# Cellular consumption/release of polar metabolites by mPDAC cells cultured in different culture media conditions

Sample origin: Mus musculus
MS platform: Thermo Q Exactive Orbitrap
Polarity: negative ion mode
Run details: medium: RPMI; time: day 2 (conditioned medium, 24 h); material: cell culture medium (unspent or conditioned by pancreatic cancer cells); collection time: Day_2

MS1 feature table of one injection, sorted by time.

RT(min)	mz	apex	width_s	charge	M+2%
14.74	335.048	1.9e4	7	-	-
14.76	638.102	3.2e4	11	-	-
14.76	343.066	2.4e4	25	-	-
14.76	213.086	1.9e4	13	-	-
14.78	172.971	7.5e4	8	-	-
14.78	475.166	2.4e4	25	-	-
14.78	159.586	1.9e4	14	-	-
14.80	172.967	6.6e4	20	-	-
14.80	164.037	2.4e4	87	-	-
14.82	115.004	4.7e4	24	-	-
14.82	865.162	2.2e4	18	-	-
14.82	103.004	2.2e4	20	-	-
14.82	124.041	2.0e4	61	-	-
14.84	94.993	1.5e5	8	-	-
14.84	136.938	4.4e4	25	-	-
14.84	301.053	4.3e4	24	-	-
14.84	662.405	2.0e4	21	-	-
14.86	279.071	4.5e4	33	-	-
14.86	159.530	3.9e4	8	-	-
14.88	104.004	3.1e4	7	-	-
14.92	638.100	3.1e4	14	-	-
14.92	314.933	2.0e4	23	-	-
14.92	335.019	2.0e4	8	-	-
14.94	172.953	6.8e4	17	-	-
14.94	236.955	4.4e4	36	-	-
14.94	865.187	2.1e4	10	-	-
14.96	237.952	3.3e4	19	-	-
14.96	369.874	2.4e4	58	-	-
14.98	87.316	1.9e4	7	-	-
15.02	137.992	3.2e4	66	-	-
15.02	172.981	2.6e4	52	-	-
15.04	238.872	4.0e4	43	-	-
15.07	159.528	4.0e4	44	-	-
15.07	391.911	1.9e4	17	-	-
15.09	424.047	3.0e4	10	-	-
15.11	237.873	4.0e4	60	-	-
15.13	94.994	1.5e5	16	-	-
15.13	196.978	2.2e4	17	-	-
15.13	127.949	1.9e4	26	-	-
15.17	115.921	2.7e4	57	-	-
